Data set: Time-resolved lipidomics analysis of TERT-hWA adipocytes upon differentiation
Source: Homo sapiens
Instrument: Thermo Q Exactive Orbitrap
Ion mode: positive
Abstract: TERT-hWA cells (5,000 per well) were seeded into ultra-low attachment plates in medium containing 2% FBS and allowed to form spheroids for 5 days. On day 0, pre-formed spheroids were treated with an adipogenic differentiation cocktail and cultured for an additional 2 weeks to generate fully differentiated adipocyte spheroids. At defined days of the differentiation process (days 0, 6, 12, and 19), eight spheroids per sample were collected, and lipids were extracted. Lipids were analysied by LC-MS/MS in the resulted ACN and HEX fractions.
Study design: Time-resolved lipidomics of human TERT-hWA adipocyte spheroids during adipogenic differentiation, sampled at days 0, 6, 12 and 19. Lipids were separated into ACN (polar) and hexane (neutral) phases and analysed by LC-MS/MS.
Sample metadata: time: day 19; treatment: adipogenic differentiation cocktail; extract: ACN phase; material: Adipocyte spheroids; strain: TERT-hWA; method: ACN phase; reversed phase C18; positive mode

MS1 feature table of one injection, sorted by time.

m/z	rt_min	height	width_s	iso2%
364.2333	1.22	7.5e4	8	-
340.2488	1.22	7.1e4	30	-
396.7554	1.22	5.8e4	22	-
296.2227	1.22	5.5e4	24	-
303.1949	1.22	5.5e4	27	-
295.2269	1.22	5.0e4	86	-
308.2221	1.22	4.9e4	38	-
263.2008	1.22	4.0e4	22	-
400.7498	1.22	3.9e4	19	-
372.2384	1.22	3.9e4	16	-
344.2435	1.22	3.6e4	49	-
326.2692	1.22	3.6e4	35	-
297.2051	1.22	3.6e4	27	-
275.2006	1.22	3.3e4	32	-
336.2381	1.22	2.8e4	19	-
280.8381	1.26	1.3e5	54	-
338.7967	1.26	9.6e4	30	-
282.8351	1.26	9.3e4	43	-
475.2923	1.26	8.6e4	14	-
270.2432	1.26	7.3e4	16	-
406.7844	1.26	5.7e4	30	-
254.2482	1.26	5.6e4	16	-
292.2257	1.26	4.9e4	14	-
420.2582	1.26	4.5e4	14	-
370.2956	1.26	4.4e4	35	-
285.1852	1.31	1.3e5	19	-
271.1696	1.31	1.2e5	11	-
365.2780	1.31	1.1e5	11	-
257.0998	1.31	1.1e5	8	-
251.1281	1.31	1.1e5	8	-
294.2411	1.31	1.0e5	16	-
330.2427	1.31	5.8e4	8	-
283.2267	1.31	5.0e4	51	-
350.8224	1.31	5.0e4	285	-
408.7814	1.31	4.8e4	35	-
257.2115	1.31	4.6e4	22	-
317.3166	1.31	4.0e4	24	-
346.2593	1.31	3.0e4	22	-
277.2163	1.31	3.0e4	62	-
536.8036	1.31	2.8e4	46	-
466.7409	1.31	2.2e4	22	-
325.2000	1.35	1.1e5	22	-
565.3544	1.35	9.6e4	11	-
370.2591	1.35	9.3e4	24	-
350.2693	1.35	7.9e4	35	-
305.2110	1.35	6.9e4	33	-
346.2957	1.35	4.5e4	30	-
271.2059	1.35	3.3e4	46	-
266.2118	1.35	2.4e4	19	-
352.2851	1.40	1.4e5	22	-
543.3414	1.40	1.4e5	11	-
521.3280	1.40	1.1e5	11	-
376.3064	1.40	8.8e4	11	-
337.2358	1.40	8.7e4	24	-
323.2211	1.40	8.1e4	19	-
356.2433	1.40	6.8e4	30	-
368.2801	1.40	6.4e4	24	-
328.2850	1.40	5.3e4	86	-
358.2955	1.40	4.9e4	57	-
422.7698	1.40	3.5e4	46	-
374.2542	1.40	2.3e4	11	-
499.3150	1.44	9.9e4	8	-
287.2007	1.44	8.0e4	38	-
332.2590	1.44	6.3e4	21	-
280.2487	1.44	6.1e4	16	-
398.2910	1.44	2.5e4	13	-
466.2937	1.49	1.0e5	13	-
293.2102	1.49	7.9e4	43	-
316.2850	1.49	7.1e4	30	-
348.8256	1.49	6.3e4	322	-
346.8805	1.49	4.5e4	180	-
366.3008	1.49	3.6e4	73	-
420.8119	1.49	2.8e4	110	-
404.8395	1.49	2.5e4	37	-
284.8380	1.49	2.2e4	35	-
365.1365	1.53	1.9e5	11	-
277.1802	1.53	1.3e5	11	-
384.2751	1.53	1.3e5	13	-
291.1953	1.53	6.0e4	13	-
364.8107	1.53	5.9e4	215	-
271.1156	1.53	5.8e4	11	-
364.2848	1.53	5.1e4	13	-
309.2422	1.53	2.3e4	24	-
307.1884	1.58	1.4e5	16	-
339.2169	1.58	1.1e5	11	-
382.2592	1.58	9.0e4	11	-
330.2642	1.58	7.1e4	46	-
271.1907	1.58	6.1e4	11	-
337.2009	1.58	4.8e4	11	-
286.2745	1.58	4.4e4	46	-
390.3220	1.58	3.5e4	27	-
255.1782	1.58	2.4e4	11	-
358.3429	1.62	1.8e5	8	-
265.2166	1.62	1.3e5	13	-
294.2429	1.62	1.2e5	13	-
310.2743	1.62	8.2e4	8	-
378.3218	1.62	6.5e4	13	-
396.3116	1.62	2.1e4	13	-
357.1476	1.67	1.8e5	13	-
344.1859	1.67	1.6e5	8	-
251.2008	1.67	9.8e4	13	-
425.1353	1.67	7.0e4	13	-
415.1065	1.67	6.9e4	13	-
477.0971	1.67	5.1e4	13	-
499.0796	1.67	4.6e4	11	-
398.1743	1.67	4.5e4	11	-
305.2471	1.67	4.4e4	30	-
261.2218	1.67	3.5e4	40	-
253.1436	1.67	2.8e4	24	-
483.0940	1.67	2.8e4	11	-
339.2527	1.67	2.4e4	48	-
280.8906	1.67	2.2e4	13	-
664.4641	1.71	1.4e5	11	-
288.2537	1.71	1.1e5	13	-
372.2748	1.71	1.1e5	13	-
412.3065	1.71	5.0e4	19	-
380.2233	1.71	3.9e4	11	-
416.3378	1.71	2.8e4	19	-
299.2585	1.71	2.7e4	46	-
682.3643	1.71	2.1e4	16	-
343.2594	1.75	1.0e5	11	-
294.2644	1.75	8.9e4	13	-
368.3164	1.75	5.9e4	27	-
314.3057	1.75	5.0e4	30	-
345.2402	1.75	4.5e4	46	-
489.3592	1.80	1.7e5	14	-
416.2683	1.80	1.5e5	8	-
507.3701	1.80	1.2e5	11	-
616.4639	1.80	5.3e4	11	-
278.2694	1.80	4.1e4	14	-
334.2744	1.80	4.0e4	40	-
319.2847	1.80	3.4e4	27	-
347.2561	1.80	3.3e4	11	-
485.3568	1.85	1.8e5	11	-
368.2926	1.85	1.1e5	11	-
488.3260	1.85	1.0e5	11	-
528.4118	1.85	9.4e4	14	-
289.2165	1.85	8.2e4	49	-
572.4376	1.85	7.0e4	13	-
430.8412	1.85	5.9e4	250	-
482.8562	1.85	4.0e4	207	-
273.2214	1.85	3.6e4	49	-
370.3321	1.85	3.0e4	118	-
296.8630	1.85	2.4e4	65	-
315.2727	1.85	2.0e4	11	-
352.2851	1.89	1.7e5	11	-
484.3853	1.89	1.2e5	13	-
352.2486	1.89	1.1e5	11	-
864.6263	1.89	9.0e4	11	-
265.1440	1.89	8.2e4	11	-
310.2017	1.89	7.9e4	11	-
380.2800	1.89	7.2e4	16	-
294.8661	1.89	6.7e4	204	-
307.2267	1.89	6.3e4	13	-
366.2642	1.89	6.0e4	19	-
399.1787	1.89	5.4e4	19	-
338.2327	1.89	4.8e4	11	-
418.8101	1.89	3.8e4	118	-
746.5279	1.89	3.4e4	13	-
336.8519	1.89	3.0e4	56	-
300.8225	1.89	2.5e4	81	-
488.7989	1.89	2.2e4	32	-
541.4513	1.89	2.1e4	19	-
290.2330	1.89	2.1e4	38	-
285.2428	1.89	2.0e4	16	-
281.1732	1.93	1.3e5	13	-
262.8883	1.93	1.0e5	236	-
318.3008	1.93	7.3e4	11	-
702.5009	1.93	7.1e4	8	-
276.2173	1.93	6.2e4	13	-
382.8376	1.93	3.3e4	110	-
368.8099	1.93	2.9e4	105	-
392.2655	1.93	2.9e4	38	-
424.3063	1.93	2.3e4	16	-
273.8615	1.93	2.3e4	81	-
266.1967	1.93	2.1e4	13	-
318.2431	1.98	1.6e5	13	-
440.3591	1.98	1.3e5	13	-
320.2586	1.98	1.1e5	11	-
658.4749	1.98	8.5e4	11	-
296.2587	1.98	3.2e4	27	-
318.1664	1.98	3.1e4	142	-
322.2738	1.98	3.1e4	27	-
400.3066	2.02	1.5e5	11	-
396.3327	2.02	1.4e5	13	-
614.4484	2.02	1.2e5	11	-
338.3057	2.07	1.9e5	11	-
426.3221	2.07	1.7e5	13	-
570.4225	2.07	1.6e5	11	-
398.2908	2.07	1.2e5	13	-
331.2263	2.07	7.4e4	19	-
372.3113	2.07	5.4e4	27	-
299.2009	2.07	3.4e4	48	-
386.3270	2.07	3.3e4	51	-
398.3268	2.07	2.8e4	24	-
366.3219	2.07	2.4e4	16	-
349.2356	2.07	2.4e4	29	-
352.3062	2.11	1.5e5	16	-
371.1632	2.11	1.3e5	19	-
766.5321	2.11	8.2e4	11	-
